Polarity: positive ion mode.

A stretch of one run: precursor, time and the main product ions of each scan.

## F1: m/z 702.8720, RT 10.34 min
TOP (> 70 %)	226.954
HIGH (30–70 %)	362.932
MID (10–30 %)	158.966 294.941
LOW (≤ 10 %)	132.970 135.007 136.113 200.958 223.145 228.958 298.920 313.279 326.951 409.763 430.917 524.819 682.148 699.509

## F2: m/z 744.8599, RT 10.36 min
TOP (> 70 %)	200.952 265.965 404.919
HIGH (30–70 %)	146.987 184.075 227.963 336.931 385.257 405.068 742.587
MID (10–30 %)	173.089 265.265 353.262 382.223 468.910 469.952 539.538 629.231

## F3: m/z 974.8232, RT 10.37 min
TOP (> 70 %)	226.955 566.894
HIGH (30–70 %)	158.970 336.937 430.914 498.907 637.023 702.863 845.700
MID (10–30 %)	294.946 362.932 568.883 569.890 632.175 768.586 808.663 810.481 888.079

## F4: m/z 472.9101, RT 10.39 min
TOP (> 70 %)	135.007 172.117 471.350
HIGH (30–70 %)	116.057 158.960 173.120 197.974 201.069 201.962 210.949 228.961 268.067 338.264 340.879 354.876 413.296 417.210 471.284

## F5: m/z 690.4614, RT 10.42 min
TOP (> 70 %)	200.958 420.894
HIGH (30–70 %)	129.990 216.919 226.955 265.964 276.927 348.981 352.910 362.926 363.935 430.923 496.977 566.948 597.798 620.462 626.847 687.445

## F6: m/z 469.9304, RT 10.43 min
TOP (> 70 %)	129.990
HIGH (30–70 %)	133.991 200.957
MID (10–30 %)	131.905 136.005 158.974 187.040 226.950 247.919 265.964 293.965 311.190 352.982 399.336 401.271 402.850 425.342 467.313

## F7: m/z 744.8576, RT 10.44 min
TOP (> 70 %)	336.930
HIGH (30–70 %)	184.077 200.957 226.952 362.922 404.921 683.510
MID (10–30 %)	135.009 265.962 268.963 270.979 275.131 316.188 342.225 346.157 472.905 476.795 543.303

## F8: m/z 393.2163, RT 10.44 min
TOP (> 70 %)	393.216
MID (10–30 %)	120.991 129.990 174.135 190.980 200.939 222.913 258.272 258.992 313.328 351.182 354.756 364.193 391.221
LOW (≤ 10 %)	270.932 279.193 279.296

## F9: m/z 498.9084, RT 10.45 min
TOP (> 70 %)	158.966
HIGH (30–70 %)	226.955
MID (10–30 %)	159.967 427.479
LOW (≤ 10 %)	133.018 210.077 228.964 251.148 263.201 268.291 294.942 298.920 300.885 316.917 322.855 390.214 422.850 443.334

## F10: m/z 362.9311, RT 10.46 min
TOP (> 70 %)	158.965
HIGH (30–70 %)	90.980 226.954 240.061
MID (10–30 %)	159.972 174.133 178.065 232.062 241.060 242.053 242.097 243.110 308.056 318.251 336.170 344.249 350.179
LOW (≤ 10 %)	227.143

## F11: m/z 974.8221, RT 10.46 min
TOP (> 70 %)	362.931 430.917 498.914
HIGH (30–70 %)	158.963 174.940 244.920 249.146 336.926 406.964 432.926 566.868 566.906 568.917 673.454 702.892 706.839 838.233 875.444

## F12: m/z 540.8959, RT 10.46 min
TOP (> 70 %)	200.953
HIGH (30–70 %)	135.005
MID (10–30 %)	129.989 151.035 158.968 191.030 197.976 201.961 205.116 223.103 226.972 265.966 333.130 344.826 367.215 530.832 536.749 538.267

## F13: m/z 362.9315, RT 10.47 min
TOP (> 70 %)	158.966
HIGH (30–70 %)	226.958
MID (10–30 %)	90.979 90.992 129.990 210.031 232.052 232.074 233.042 239.019 284.294 304.104 360.371 361.377
LOW (≤ 10 %)	227.963 317.204

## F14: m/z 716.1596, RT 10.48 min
TOP (> 70 %)	514.907 580.851 602.850 647.580
HIGH (30–70 %)	200.953 226.951 291.147 353.913 379.929 398.390 444.901 445.881 446.902 511.217 534.865 602.806 652.811 682.897

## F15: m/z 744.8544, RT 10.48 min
TOP (> 70 %)	336.931
HIGH (30–70 %)	184.074 226.952 265.967 270.979 430.913 472.903
MID (10–30 %)	158.968 201.001 295.849 337.930 352.903 378.927 404.916 459.405 482.842 605.549 742.563

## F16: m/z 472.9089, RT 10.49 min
TOP (> 70 %)	200.955
HIGH (30–70 %)	123.044 129.995 135.002 172.119 202.987 226.955 471.266 471.321
MID (10–30 %)	162.942 203.100 251.047 269.081 280.898 311.295 350.045 470.355 471.388

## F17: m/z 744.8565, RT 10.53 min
TOP (> 70 %)	336.932 540.902
HIGH (30–70 %)	123.944 158.965 200.960 226.952 265.972 362.945 402.944 404.930 406.960 469.928 472.912 566.835 570.869 664.241 677.473 742.676

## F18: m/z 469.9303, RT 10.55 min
TOP (> 70 %)	129.988 158.965 200.954
HIGH (30–70 %)	146.965 150.128 173.113 195.103 302.046 309.931 325.104 337.196 338.843 403.207
MID (10–30 %)	197.980 227.137 330.889

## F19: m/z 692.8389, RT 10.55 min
TOP (> 70 %)	226.955
HIGH (30–70 %)	216.927
MID (10–30 %)	158.971 162.054 252.983 294.942 311.306 336.119 339.323 355.180 362.941 421.007 499.380 570.779 588.811 590.420 690.520 690.794

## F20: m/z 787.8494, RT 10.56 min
TOP (> 70 %)	226.952
HIGH (30–70 %)	184.075 362.924 447.914 466.872
MID (10–30 %)	122.097 158.964 249.186 304.982 310.926 380.915 488.865 536.897 571.507 624.822 627.535 650.916 686.219

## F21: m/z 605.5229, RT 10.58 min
TOP (> 70 %)	200.954
HIGH (30–70 %)	265.963 605.522
MID (10–30 %)	129.990 132.993 158.967 208.111 226.957 231.017 241.917 266.966 268.963 323.265 329.248 346.291 502.885 531.442 603.494

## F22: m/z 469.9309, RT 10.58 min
TOP (> 70 %)	200.953 265.965
HIGH (30–70 %)	158.970 226.950
MID (10–30 %)	129.988 163.074 197.978 198.955 209.083 224.094 235.131 312.877 319.189 332.854 336.934 451.348 466.857 467.313

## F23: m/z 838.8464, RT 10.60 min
TOP (> 70 %)	430.919
HIGH (30–70 %)	226.954 362.932 498.907
MID (10–30 %)	215.149 294.944 432.928 566.895 633.782 670.843 692.248
LOW (≤ 10 %)	158.969 404.927 498.984 546.904 602.347 642.782 667.847

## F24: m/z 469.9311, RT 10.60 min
TOP (> 70 %)	129.990
HIGH (30–70 %)	123.040 130.990 158.963 197.977 200.953 223.097 226.956 262.904 265.113 328.223 400.208 425.219 467.536
MID (10–30 %)	265.963 275.164 278.180 405.019

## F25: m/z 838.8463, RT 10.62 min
TOP (> 70 %)	226.953 362.936 430.922
MID (10–30 %)	135.013 294.938 363.940 421.240 432.935 497.319 498.911 499.856 499.909 501.905 505.192 512.951 566.895 569.349 592.807

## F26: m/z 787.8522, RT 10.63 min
TOP (> 70 %)	226.954
HIGH (30–70 %)	184.073 229.067 242.925 243.943 311.931 323.262 378.913 379.912 430.920 431.911 468.889 473.918 545.123 566.906 602.801 650.901 785.497

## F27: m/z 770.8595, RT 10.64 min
TOP (> 70 %)	226.955
HIGH (30–70 %)	158.967 362.929 430.924
MID (10–30 %)	150.128 184.073 200.960 294.940 768.580
LOW (≤ 10 %)	193.051 265.967 311.260 361.206 363.936 375.992 603.794 700.504 768.619

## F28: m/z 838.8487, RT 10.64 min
TOP (> 70 %)	362.933 430.920
HIGH (30–70 %)	226.955
MID (10–30 %)	158.963 211.973 229.001 265.980 294.945 333.952 428.908 498.909 521.787 566.894 641.279 647.564 658.682 666.762 769.595

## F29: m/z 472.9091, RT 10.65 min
TOP (> 70 %)	135.005 158.969 433.346
HIGH (30–70 %)	116.051 132.993 137.068 150.128 200.956 226.951 324.154 339.162 363.859 382.819 402.859 408.190 413.243 429.337 470.290

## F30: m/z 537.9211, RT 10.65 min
TOP (> 70 %)	129.991 200.955 265.963
HIGH (30–70 %)	158.963 187.144 197.977 214.181 265.983 270.929 293.181 294.928 391.252 414.183 417.043 469.340 535.271 535.367 536.261

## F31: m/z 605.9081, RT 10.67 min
TOP (> 70 %)	200.956 265.968
HIGH (30–70 %)	129.987
MID (10–30 %)	135.007 150.126 158.964 181.089 197.982 201.080 214.954 226.953 281.242 287.197 336.924 398.799 401.223 540.842 575.343

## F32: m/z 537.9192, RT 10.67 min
TOP (> 70 %)	200.954
HIGH (30–70 %)	145.966 158.976 197.982 219.061 234.914 430.352
MID (10–30 %)	129.989 227.254 237.167 262.930 281.005 320.894 409.220 434.287 469.324 535.367 536.354

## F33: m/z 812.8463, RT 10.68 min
TOP (> 70 %)	150.128
HIGH (30–70 %)	226.955 362.936 430.910 677.887
MID (10–30 %)	158.973 437.886 472.914 473.919 498.915 608.887 609.897 663.795 708.481 730.802 743.613 769.582 783.574

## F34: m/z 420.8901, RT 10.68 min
TOP (> 70 %)	158.965 216.926
HIGH (30–70 %)	107.970 150.128 165.052 218.931 226.956 240.918 241.920 308.891 312.884 327.931 353.278 354.974 419.276
MID (10–30 %)	151.130 294.935 401.192

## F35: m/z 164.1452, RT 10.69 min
TOP (> 70 %)	135.105
HIGH (30–70 %)	120.082 134.098
MID (10–30 %)	91.056 136.107 148.111 149.123 164.146
LOW (≤ 10 %)	105.056 118.066 119.073 121.083 131.078 132.085 133.078 147.100 148.832 150.121

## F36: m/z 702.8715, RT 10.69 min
TOP (> 70 %)	226.954
MID (10–30 %)	227.960 294.945 362.933 430.917
LOW (≤ 10 %)	134.999 155.184 158.965 228.956 296.952 298.913 354.925 359.223 428.912 502.864 555.295 634.449 671.390

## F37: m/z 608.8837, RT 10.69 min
TOP (> 70 %)	200.954
HIGH (30–70 %)	226.953
MID (10–30 %)	117.110 129.989 135.010 158.962 176.071 216.925 266.979 268.949 270.980 271.984 273.052 327.227 336.934 515.329 523.830 566.441

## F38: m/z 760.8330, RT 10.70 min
TOP (> 70 %)	216.927 226.955 352.901 420.894
HIGH (30–70 %)	158.962 184.079 197.977 212.138 270.981 271.004 306.179 324.107 336.933 488.853 523.170 538.826 560.871 626.279

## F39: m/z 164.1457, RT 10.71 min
TOP (> 70 %)	135.106
HIGH (30–70 %)	120.081 134.099 149.121
MID (10–30 %)	146.100 147.107 148.115 164.145
LOW (≤ 10 %)	107.075 119.072 121.089 122.059 131.081 133.080 136.079 136.108 136.893 150.123

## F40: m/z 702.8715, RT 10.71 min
TOP (> 70 %)	226.955
MID (10–30 %)	158.965 294.948 362.932 430.918
LOW (≤ 10 %)	129.986 227.957 228.958 242.930 363.950 364.932 372.232 434.901 499.144 634.451 635.460 637.400 700.589

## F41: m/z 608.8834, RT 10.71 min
TOP (> 70 %)	200.955
HIGH (30–70 %)	226.954
MID (10–30 %)	90.981 116.053 129.985 158.967 262.182 268.965 270.287 282.304 311.299 362.937 402.848 407.189 410.755 502.882 606.378 607.378

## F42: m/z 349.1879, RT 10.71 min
TOP (> 70 %)	144.941 173.079 180.151 188.999 264.142 266.148
HIGH (30–70 %)	240.054
MID (10–30 %)	147.998 219.040

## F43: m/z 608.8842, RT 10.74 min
TOP (> 70 %)	200.954
MID (10–30 %)	132.988 135.006 226.955 241.964 268.947 298.921 317.148 336.927
LOW (≤ 10 %)	128.955 145.959 216.913 221.984 230.941 267.025 294.936 401.263 501.259

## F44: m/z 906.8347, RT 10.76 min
TOP (> 70 %)	226.954 430.914
HIGH (30–70 %)	362.931 498.907 566.901
MID (10–30 %)	158.967 294.948 304.993 356.971 431.927 432.931 433.193 479.868 501.891 634.884 660.804 770.493 783.764

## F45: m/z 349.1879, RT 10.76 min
TOP (> 70 %)	349.187
MID (10–30 %)	209.074 242.106 262.175 283.158 335.156

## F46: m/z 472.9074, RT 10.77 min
TOP (> 70 %)	200.951
HIGH (30–70 %)	135.005 203.066 430.852 471.373
MID (10–30 %)	129.987 132.992 136.114 162.048 226.951 240.097 240.917 244.895 277.109 348.910 391.304 397.279 471.332

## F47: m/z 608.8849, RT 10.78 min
TOP (> 70 %)	200.955
HIGH (30–70 %)	226.955
MID (10–30 %)	129.992 135.006 174.940 197.985 249.202 265.964 268.986 270.984 271.115 283.266 336.928 365.204 366.902
LOW (≤ 10 %)	267.979 437.204 446.903

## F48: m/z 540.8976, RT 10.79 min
TOP (> 70 %)	200.954 336.933
HIGH (30–70 %)	129.992 226.955
MID (10–30 %)	135.002 197.974 201.955 265.967 270.978 299.110 311.148 404.419 404.921 446.907 473.901 477.230 510.358 539.274

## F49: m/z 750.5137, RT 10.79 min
TOP (> 70 %)	226.955 711.385
HIGH (30–70 %)	158.962 189.147 289.110 294.949 340.967 362.274 362.941 417.909 446.293 502.907 590.377 617.861 625.816 666.890 709.375 747.588

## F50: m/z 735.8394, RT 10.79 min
TOP (> 70 %)	226.955
HIGH (30–70 %)	265.956
MID (10–30 %)	123.042 135.004 150.131 184.082 310.986 354.895 379.931 461.908 472.892 489.195 511.942 530.864 577.546 624.850 656.901 671.844

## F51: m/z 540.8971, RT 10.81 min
TOP (> 70 %)	200.955
HIGH (30–70 %)	129.992 135.007
MID (10–30 %)	158.968 179.070 197.975 201.970 226.954 240.921 254.283 268.973 269.143 283.064 283.282 310.932 398.899 507.794 539.265

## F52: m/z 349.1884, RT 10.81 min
TOP (> 70 %)	349.189
MID (10–30 %)	109.100 135.100 142.954 178.086 334.213

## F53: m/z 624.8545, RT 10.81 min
TOP (> 70 %)	226.952
HIGH (30–70 %)	135.009 200.956 216.925 270.974 298.915 340.366 358.405 373.877 420.186 524.874 606.658
MID (10–30 %)	265.966 308.926 398.871 496.467 622.634 623.289

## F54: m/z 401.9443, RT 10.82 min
TOP (> 70 %)	129.988
HIGH (30–70 %)	130.993 136.112 171.019 173.079 197.975 226.951 232.065 272.089 289.150 297.110 400.327
MID (10–30 %)	123.044 200.956 283.262 299.192
LOW (≤ 10 %)	78.919 168.005

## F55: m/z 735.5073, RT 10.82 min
TOP (> 70 %)	107.970 226.956 294.949
HIGH (30–70 %)	129.988 154.043 216.925 219.061 265.968 351.006 362.928 395.903 396.930 430.917 431.935 466.339 498.953 531.864 733.871

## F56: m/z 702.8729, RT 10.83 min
TOP (> 70 %)	226.954
MID (10–30 %)	294.943 362.935
LOW (≤ 10 %)	158.965 198.128 227.960 228.952 364.946 427.158 430.919 435.308 467.308 481.212 481.255 508.862 634.474 634.869 700.515

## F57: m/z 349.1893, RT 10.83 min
TOP (> 70 %)	349.185
MID (10–30 %)	129.987 179.126 218.049 232.059 269.104 291.154 302.174 347.280
LOW (≤ 10 %)	145.824

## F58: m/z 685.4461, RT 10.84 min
TOP (> 70 %)	226.956 685.448
MID (10–30 %)	129.987 130.148 158.963 235.097 242.924 277.958 281.005 298.919 312.156 365.200 388.894 401.929 482.216 549.541 598.850 642.853

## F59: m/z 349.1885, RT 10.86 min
TOP (> 70 %)	349.189
HIGH (30–70 %)	164.148 347.219
MID (10–30 %)	172.906 216.925 291.181 293.181 347.250
LOW (≤ 10 %)	291.354

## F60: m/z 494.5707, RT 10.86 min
TOP (> 70 %)	494.572
MID (10–30 %)	120.995 205.045 226.957 242.283 263.133 271.322 277.175 357.140 363.092 435.368
LOW (≤ 10 %)	116.051 199.095 285.130 310.906 315.194 405.128 466.870

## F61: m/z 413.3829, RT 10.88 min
TOP (> 70 %)	150.131
HIGH (30–70 %)	97.064 99.071 109.067
MID (10–30 %)	109.094 121.105 125.130 132.090 140.960 187.141 199.146 227.185 262.901 343.342 353.101 398.255 411.276 413.389

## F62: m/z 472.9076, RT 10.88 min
TOP (> 70 %)	129.989 200.952
HIGH (30–70 %)	111.049 135.006 226.942 260.104 273.273 294.877 355.127 403.319
MID (10–30 %)	132.988 158.958 197.979 209.143 265.963 296.194 420.856 471.322

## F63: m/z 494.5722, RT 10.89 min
TOP (> 70 %)	494.573
MID (10–30 %)	91.994 156.137 158.966 230.059
LOW (≤ 10 %)	122.028 187.046 209.086 222.916 226.960 244.889 247.897 359.152 384.858 436.380 450.520 478.526 492.559

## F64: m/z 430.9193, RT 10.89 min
TOP (> 70 %)	158.968
MID (10–30 %)	164.159 226.954
LOW (≤ 10 %)	90.980 107.970 150.128 159.968 161.017 161.133 189.090 240.921 311.300 388.282 397.378 429.267 429.305 429.334 429.347

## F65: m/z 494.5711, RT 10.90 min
TOP (> 70 %)	494.573
MID (10–30 %)	156.957 331.889
LOW (≤ 10 %)	135.009 158.970 181.084 200.953 235.097 240.912 251.097 262.130 309.174 309.244 309.913 351.245 386.171 454.389 491.358

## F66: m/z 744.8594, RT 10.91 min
TOP (> 70 %)	200.954 336.931
HIGH (30–70 %)	184.076 226.955 265.968 362.930 404.917 583.910
MID (10–30 %)	134.999 158.962 269.966 294.942 338.959 353.273 401.943 471.344 624.836 655.158

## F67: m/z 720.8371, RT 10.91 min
TOP (> 70 %)	226.952
HIGH (30–70 %)	158.960 308.968 362.932 378.919 446.887
MID (10–30 %)	243.946 294.945 312.044 313.078 379.276 379.919 382.134 447.900 448.916 516.923 535.846 673.508

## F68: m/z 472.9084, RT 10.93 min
TOP (> 70 %)	200.958
HIGH (30–70 %)	132.990 135.004 156.137 158.968 197.977 211.105 471.333
MID (10–30 %)	150.136 187.043 226.960 229.043 244.895 245.150 265.969 283.140 370.885 471.379

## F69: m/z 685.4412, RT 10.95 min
TOP (> 70 %)	685.443
HIGH (30–70 %)	106.953 144.934 151.132 158.966 226.955 243.940 288.930 293.713 328.140 355.244 366.940 380.952 411.296 417.344 430.914 482.863 683.370

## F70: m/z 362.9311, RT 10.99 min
TOP (> 70 %)	90.978 158.963
HIGH (30–70 %)	226.954 231.065
MID (10–30 %)	177.145 201.029 228.050 232.074 240.054 293.178 325.190 361.168 361.271

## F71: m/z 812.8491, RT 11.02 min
TOP (> 70 %)	150.130
HIGH (30–70 %)	226.957 336.930
MID (10–30 %)	135.003 151.134 158.965 184.075 195.072 245.163 265.971 270.985 362.932 401.940 404.922 456.942 474.929 477.312 540.898

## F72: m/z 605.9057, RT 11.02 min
TOP (> 70 %)	200.954
HIGH (30–70 %)	226.957 265.964
MID (10–30 %)	103.014 129.990 134.999 147.004 158.964 230.938 243.943 249.174 251.132 268.953 320.157 327.063 336.927 430.216 552.592

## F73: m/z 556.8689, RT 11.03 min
TOP (> 70 %)	226.953
HIGH (30–70 %)	129.987 158.968 200.958 203.216 216.925 219.096
MID (10–30 %)	160.971 214.997 218.929 227.945 230.929 246.117 255.137 283.322 288.924 312.884 554.460

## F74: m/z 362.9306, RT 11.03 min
TOP (> 70 %)	158.966 226.957
HIGH (30–70 %)	90.979 92.981 232.059
MID (10–30 %)	142.943 159.960 186.135 230.062 232.981 234.097 240.048 242.050 307.141 360.794 361.187 361.218
LOW (≤ 10 %)	240.076
